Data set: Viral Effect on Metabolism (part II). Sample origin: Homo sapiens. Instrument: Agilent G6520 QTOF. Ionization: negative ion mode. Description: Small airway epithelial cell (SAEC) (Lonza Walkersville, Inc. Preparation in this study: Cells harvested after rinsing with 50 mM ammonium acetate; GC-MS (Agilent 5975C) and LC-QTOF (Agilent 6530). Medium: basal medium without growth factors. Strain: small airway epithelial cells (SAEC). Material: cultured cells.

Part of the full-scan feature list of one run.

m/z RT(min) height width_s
285.200 4.47 2.2e3 15
244.139 4.49 2.8e3 24
433.303 4.49 1.8e3 20
483.136 4.49 1.8e3 9
499.145 4.49 1.7e3 16
316.114 4.51 2.4e3 38
326.128 4.51 2.1e3 55
251.074 4.51 1.9e3 30
201.039 4.52 3.4e3 31
185.154 4.52 2.3e3 56
165.022 4.52 2.0e3 35
365.108 4.54 3.7e3 208
539.142 4.54 2.8e3 37
285.260 4.54 1.7e3 33
297.153 4.57 2.9e3 84
132.013 4.59 2.3e3 256
249.042 4.61 4.9e3 6
506.189 4.61 3.8e3 13
268.151 4.61 1.9e3 43
248.053 4.61 1.7e3 15
287.101 4.62 2.9e3 137
340.142 4.62 1.9e3 11
490.160 4.64 3.4e3 15
295.180 4.64 3.0e3 32
567.181 4.64 2.3e3 22
430.160 4.64 2.1e3 15
433.309 4.66 2.4e3 15
546.209 4.66 1.6e3 14
318.139 4.66 1.6e3 21
150.043 4.67 2.8e3 56
376.144 4.67 2.6e3 35
390.154 4.67 1.8e3 15
365.256 4.67 1.6e3 16
197.002 4.69 1.8e3 22
147.046 4.71 2.8e3 36
322.212 4.72 1.7e3 62
360.117 4.74 2.8e3 41
397.140 4.74 2.1e3 21
127.052 4.76 3.3e3 47
374.128 4.76 1.9e3 28
430.168 4.81 1.7e3 20
157.081 4.81 1.6e3 5
261.057 4.82 4.5e3 196
271.029 4.84 3.1e3 114
241.041 4.86 3.8e3 29
372.112 4.87 2.1e3 52
254.130 4.89 1.7e3 17
280.990 4.91 3.3e3 16
744.953 4.91 2.2e3 186
269.243 4.91 2.1e3 13
301.074 4.91 2.1e3 12
248.052 4.91 2.1e3 11
255.025 4.92 3.1e3 10
390.152 4.92 1.6e3 14
429.166 4.96 5.1e3 32
263.046 4.96 2.9e3 45
282.085 4.96 2.8e3 58
344.990 4.96 2.0e3 30
195.047 4.97 1.9e3 32
265.045 4.97 1.8e3 19
130.086 4.97 1.7e3 18
165.023 4.97 1.7e3 26
269.045 4.99 2.6e3 9
248.057 4.99 2.3e3 25
254.076 4.99 1.7e3 40
423.101 5.01 1.6e3 12
297.037 5.01 1.6e3 12
314.120 5.01 1.6e3 30
142.066 5.01 1.6e3 34
130.060 5.01 1.6e3 43
188.037 5.02 1.7e3 50
149.047 5.04 1.7e3 19
171.103 5.06 2.5e3 201
432.262 5.06 2.2e3 77
275.105 5.07 3.4e3 184
397.137 5.07 1.9e3 71
339.192 5.09 1.6e3 10
694.955 5.11 2.6e3 132
248.053 5.11 2.4e3 22
196.996 5.11 2.1e3 29
253.118 5.12 4.8e3 10
344.987 5.12 2.5e3 75
794.950 5.14 2.7e3 241
289.114 5.14 1.7e3 15
480.971 5.14 1.6e3 127
351.096 5.16 2.9e3 98
594.963 5.16 2.1e3 259
263.100 5.16 1.6e3 16
1168.704 5.19 1.6e3 50
289.073 5.22 3.1e3 19
307.021 5.22 1.8e3 15
755.456 5.22 1.7e3 188
132.999 5.24 2.6e3 144
295.181 5.24 2.2e3 7
600.324 5.26 3.7e3 50
1167.700 5.26 2.2e3 50
192.070 5.26 2.1e3 128
307.159 5.26 1.8e3 38
287.047 5.26 1.6e3 9
345.090 5.27 2.3e3 57
